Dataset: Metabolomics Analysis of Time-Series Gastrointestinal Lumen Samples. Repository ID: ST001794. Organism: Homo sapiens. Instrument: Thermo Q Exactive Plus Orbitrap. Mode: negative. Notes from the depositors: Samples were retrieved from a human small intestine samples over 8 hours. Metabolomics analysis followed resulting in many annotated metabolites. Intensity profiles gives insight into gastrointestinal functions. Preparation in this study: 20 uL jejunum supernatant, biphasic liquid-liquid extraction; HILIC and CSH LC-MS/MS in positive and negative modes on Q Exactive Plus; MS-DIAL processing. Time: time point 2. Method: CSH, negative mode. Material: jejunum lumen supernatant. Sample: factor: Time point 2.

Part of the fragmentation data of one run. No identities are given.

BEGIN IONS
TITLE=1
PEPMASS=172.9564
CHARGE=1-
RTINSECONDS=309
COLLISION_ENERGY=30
154.9457 100
172.9564 21
END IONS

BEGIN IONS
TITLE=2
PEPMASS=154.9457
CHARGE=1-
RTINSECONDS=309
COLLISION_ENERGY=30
154.9458 100
72.9910 1
END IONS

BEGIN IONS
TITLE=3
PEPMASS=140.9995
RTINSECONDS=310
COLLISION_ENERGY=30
123.1091 100
END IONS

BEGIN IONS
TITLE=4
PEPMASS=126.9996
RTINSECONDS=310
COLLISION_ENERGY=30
94.6508 100
121.6210 94
103.7210 92
END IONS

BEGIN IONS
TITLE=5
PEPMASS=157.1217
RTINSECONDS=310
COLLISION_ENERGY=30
157.1218 100
113.9246 83
98.9375 18
93.0523 6
75.0070 6
96.9747 4
98.9695 3
89.9854 3
END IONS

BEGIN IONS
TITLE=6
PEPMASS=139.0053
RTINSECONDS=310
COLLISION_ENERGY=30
96.9585 100
139.0054 25
108.1986 5
105.6067 5
98.1521 5
102.8100 5
79.7086 4
END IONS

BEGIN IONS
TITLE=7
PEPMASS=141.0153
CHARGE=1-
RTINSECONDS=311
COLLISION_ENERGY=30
124.8250 100
130.9055 92
95.9077 91
105.2518 91
98.2314 91
132.5135 87
74.3248 80
END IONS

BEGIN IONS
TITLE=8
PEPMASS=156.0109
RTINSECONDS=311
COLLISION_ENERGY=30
156.0109 100
92.0489 48
78.9718 4
79.9793 3
END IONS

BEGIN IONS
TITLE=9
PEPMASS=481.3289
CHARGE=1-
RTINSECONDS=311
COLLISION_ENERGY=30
167.3427 100
391.2322 94
203.1919 93
77.1146 80
384.5591 78
END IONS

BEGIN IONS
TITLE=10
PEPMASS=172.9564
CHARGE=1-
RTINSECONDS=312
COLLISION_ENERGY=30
154.9458 100
172.9565 21
END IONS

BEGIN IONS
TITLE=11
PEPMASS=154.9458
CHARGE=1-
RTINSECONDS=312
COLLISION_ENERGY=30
154.9458 100
72.9914 5
72.4428 1
END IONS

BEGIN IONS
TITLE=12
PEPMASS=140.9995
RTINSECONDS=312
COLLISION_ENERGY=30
85.7705 100
116.7328 95
131.8547 92
115.0888 89
73.8721 85
END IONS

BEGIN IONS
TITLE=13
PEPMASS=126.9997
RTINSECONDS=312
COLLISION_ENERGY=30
126.9038 100
END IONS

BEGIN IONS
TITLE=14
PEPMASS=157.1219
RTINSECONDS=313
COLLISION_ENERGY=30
157.1219 100
113.9247 66
98.9377 15
93.0526 13
75.0070 6
113.0952 3
77.0486 3
END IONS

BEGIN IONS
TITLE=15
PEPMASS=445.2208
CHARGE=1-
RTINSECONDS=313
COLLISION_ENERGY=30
331.2645 100
313.2562 43
276.2147 31
171.8651 28
264.1096 27
END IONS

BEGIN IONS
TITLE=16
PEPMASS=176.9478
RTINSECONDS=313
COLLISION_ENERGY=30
156.9416 100
176.9482 20
158.9381 11
94.9792 9
END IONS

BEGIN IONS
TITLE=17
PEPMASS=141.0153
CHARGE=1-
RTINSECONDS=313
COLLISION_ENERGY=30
107.1799 100
77.3537 96
97.5296 95
END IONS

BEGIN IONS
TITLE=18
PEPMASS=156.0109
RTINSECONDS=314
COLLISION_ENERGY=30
156.0109 100
92.0490 43
79.9794 4
78.9717 2
END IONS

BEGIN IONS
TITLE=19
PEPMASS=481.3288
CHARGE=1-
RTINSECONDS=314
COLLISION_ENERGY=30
203.2003 100
354.7222 84
219.9240 82
108.9946 74
END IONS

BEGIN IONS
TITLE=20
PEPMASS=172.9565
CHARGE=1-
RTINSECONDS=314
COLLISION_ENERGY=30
154.9458 100
172.9564 21
END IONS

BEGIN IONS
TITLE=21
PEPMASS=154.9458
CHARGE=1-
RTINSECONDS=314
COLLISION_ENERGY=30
154.9458 100
72.9914 3
77.9012 1
126.8744 1
END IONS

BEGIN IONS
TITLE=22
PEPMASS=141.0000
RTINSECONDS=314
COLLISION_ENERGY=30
96.0171 100
END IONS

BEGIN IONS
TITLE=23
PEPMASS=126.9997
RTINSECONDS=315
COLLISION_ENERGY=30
73.9387 100
76.2966 97
103.6782 91
END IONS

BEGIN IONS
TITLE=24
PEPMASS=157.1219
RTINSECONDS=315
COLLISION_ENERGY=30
157.1219 100
113.9246 73
98.9376 20
75.0070 7
113.0953 4
96.9746 4
95.1213 3
116.0744 3
END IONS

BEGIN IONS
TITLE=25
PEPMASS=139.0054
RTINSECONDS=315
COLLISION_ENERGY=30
96.9585 100
139.0052 32
70.4754 5
94.4731 5
END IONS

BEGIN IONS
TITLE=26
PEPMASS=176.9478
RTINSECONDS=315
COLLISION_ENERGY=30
156.9415 100
176.9480 17
158.9377 10
94.9787 8
END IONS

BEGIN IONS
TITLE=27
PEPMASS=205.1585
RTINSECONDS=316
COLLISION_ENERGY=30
205.1585 100
174.9958 2
203.1813 2
110.0370 2
129.1354 1
END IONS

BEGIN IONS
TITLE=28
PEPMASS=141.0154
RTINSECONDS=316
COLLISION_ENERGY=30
88.1029 100
82.8585 94
END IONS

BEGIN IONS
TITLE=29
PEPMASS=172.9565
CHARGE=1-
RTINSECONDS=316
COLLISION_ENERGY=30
154.9458 100
172.9564 21
76.9685 2
END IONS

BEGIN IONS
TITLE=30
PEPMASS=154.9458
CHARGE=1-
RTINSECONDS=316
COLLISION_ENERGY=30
154.9458 100
72.9912 4
78.6122 1
152.3260 1
72.3805 1
83.3081 1
85.2866 1
118.2694 1
END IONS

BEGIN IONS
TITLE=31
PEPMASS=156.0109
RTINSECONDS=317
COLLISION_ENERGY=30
156.0109 100
92.0490 49
79.9796 4
78.9716 2
END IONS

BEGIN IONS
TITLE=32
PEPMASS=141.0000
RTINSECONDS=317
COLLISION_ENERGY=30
136.2110 100
101.2800 80
97.4408 79
76.6838 76
END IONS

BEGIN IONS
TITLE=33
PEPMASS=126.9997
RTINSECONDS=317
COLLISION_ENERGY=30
89.1492 100
90.7618 95
80.1812 92
END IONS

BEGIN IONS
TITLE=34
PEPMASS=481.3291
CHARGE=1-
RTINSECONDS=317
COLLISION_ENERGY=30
203.1948 100
99.0296 87
261.9459 81
196.8627 80
END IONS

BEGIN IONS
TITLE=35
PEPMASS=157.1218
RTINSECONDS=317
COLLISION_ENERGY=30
157.1218 100
113.9246 53
98.9374 14
93.0525 10
96.9749 6
75.0070 4
END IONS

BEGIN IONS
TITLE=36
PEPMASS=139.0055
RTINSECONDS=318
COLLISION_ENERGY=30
96.9585 100
139.0057 30
84.9969 6
95.8958 5
END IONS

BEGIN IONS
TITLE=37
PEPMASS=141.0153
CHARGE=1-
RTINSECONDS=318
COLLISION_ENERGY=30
83.0203 100
115.1026 97
74.5546 92
123.8262 83
END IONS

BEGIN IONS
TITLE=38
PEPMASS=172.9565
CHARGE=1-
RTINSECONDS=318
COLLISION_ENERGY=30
154.9458 100
172.9564 19
END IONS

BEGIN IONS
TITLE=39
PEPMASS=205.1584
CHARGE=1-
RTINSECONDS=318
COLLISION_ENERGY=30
205.1585 100
83.6753 2
123.0529 1
END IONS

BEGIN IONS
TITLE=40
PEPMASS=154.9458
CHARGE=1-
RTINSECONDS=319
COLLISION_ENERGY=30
154.9457 100
72.9913 5
END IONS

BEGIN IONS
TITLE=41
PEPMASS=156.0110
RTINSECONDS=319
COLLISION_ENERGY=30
156.0109 100
92.0490 49
79.9797 3
78.9717 2
END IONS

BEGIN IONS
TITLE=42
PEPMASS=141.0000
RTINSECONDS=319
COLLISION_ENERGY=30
89.5790 100
118.5441 97
134.6937 93
END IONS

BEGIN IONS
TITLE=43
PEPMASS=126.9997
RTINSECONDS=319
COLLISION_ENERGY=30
75.9760 100
116.3310 95
118.8211 90
94.9370 83
END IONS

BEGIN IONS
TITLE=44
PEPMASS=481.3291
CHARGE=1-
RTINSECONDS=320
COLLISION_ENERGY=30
391.2377 100
161.1333 87
86.0569 86
341.1043 74
END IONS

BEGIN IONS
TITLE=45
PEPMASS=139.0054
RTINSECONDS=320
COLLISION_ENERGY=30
96.9585 100
139.0059 29
78.6064 5
77.0881 5
98.4559 5
136.5594 5
81.1766 5
93.3230 4
END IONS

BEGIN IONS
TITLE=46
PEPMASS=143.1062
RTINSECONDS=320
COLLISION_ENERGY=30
143.1057 100
124.8300 30
78.3470 27
END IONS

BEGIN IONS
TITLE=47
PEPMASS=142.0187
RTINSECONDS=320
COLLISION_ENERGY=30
79.8932 100
139.0626 93
END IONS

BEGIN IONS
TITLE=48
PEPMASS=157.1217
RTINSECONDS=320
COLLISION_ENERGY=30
157.1219 100
113.9246 73
98.9376 19
75.0070 12
93.0523 12
96.9745 6
134.9858 3
END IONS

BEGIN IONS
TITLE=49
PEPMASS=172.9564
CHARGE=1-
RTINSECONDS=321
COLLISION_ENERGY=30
154.9458 100
172.9565 21
END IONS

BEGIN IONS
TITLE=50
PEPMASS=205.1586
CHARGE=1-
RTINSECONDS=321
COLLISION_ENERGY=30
205.1585 100
203.1886 2
164.0041 2
136.1150 2
185.9264 2
END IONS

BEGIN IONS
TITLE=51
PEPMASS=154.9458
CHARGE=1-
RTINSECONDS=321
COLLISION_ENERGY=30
154.9458 100
72.9913 4
117.0732 1
135.0986 1
END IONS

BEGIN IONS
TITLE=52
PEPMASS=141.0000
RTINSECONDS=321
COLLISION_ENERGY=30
107.6303 100
113.0780 94
128.8630 86
END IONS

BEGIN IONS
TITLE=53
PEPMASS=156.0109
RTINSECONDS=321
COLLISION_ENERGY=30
156.0109 100
92.0490 46
78.9717 3
79.9795 2
END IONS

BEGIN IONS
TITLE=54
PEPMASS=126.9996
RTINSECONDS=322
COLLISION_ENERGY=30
102.5542 100
96.3735 84
85.6599 78
END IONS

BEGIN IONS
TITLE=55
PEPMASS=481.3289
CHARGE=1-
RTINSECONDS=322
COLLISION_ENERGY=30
199.4734 100
259.5609 27
391.2360 27
269.9321 26
102.4534 23
70.5518 22
END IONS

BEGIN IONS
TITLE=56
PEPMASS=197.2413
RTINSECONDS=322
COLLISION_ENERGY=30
154.9458 100
176.9276 70
128.0742 51
158.4527 50
105.7988 47
110.3346 46
78.1799 44
END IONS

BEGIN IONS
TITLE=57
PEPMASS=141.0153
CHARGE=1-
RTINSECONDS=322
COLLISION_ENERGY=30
100.4663 100
73.0955 93
87.9355 92
84.2741 84
73.8617 84
104.3307 80
END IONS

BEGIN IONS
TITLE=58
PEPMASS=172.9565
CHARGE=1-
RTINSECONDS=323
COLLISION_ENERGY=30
154.9457 100
172.9563 20
76.9684 2
END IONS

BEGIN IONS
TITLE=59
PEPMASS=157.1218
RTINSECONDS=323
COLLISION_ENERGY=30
157.1219 100
113.9245 68
98.9373 22
75.0070 5
93.0522 4
113.0953 3
114.9330 3
98.9880 3
END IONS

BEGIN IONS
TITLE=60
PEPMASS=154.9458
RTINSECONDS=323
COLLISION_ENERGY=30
154.9458 100
72.9913 5
112.2687 1
88.8651 1
END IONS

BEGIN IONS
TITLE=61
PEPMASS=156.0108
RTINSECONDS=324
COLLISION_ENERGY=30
156.0109 100
92.0489 48
78.9719 3
79.9795 2
END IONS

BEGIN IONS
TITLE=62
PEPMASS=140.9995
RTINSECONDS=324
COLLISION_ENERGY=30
93.6367 100
105.6709 98
110.3957 90
END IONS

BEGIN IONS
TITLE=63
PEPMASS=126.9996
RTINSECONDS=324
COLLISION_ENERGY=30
91.1488 100
END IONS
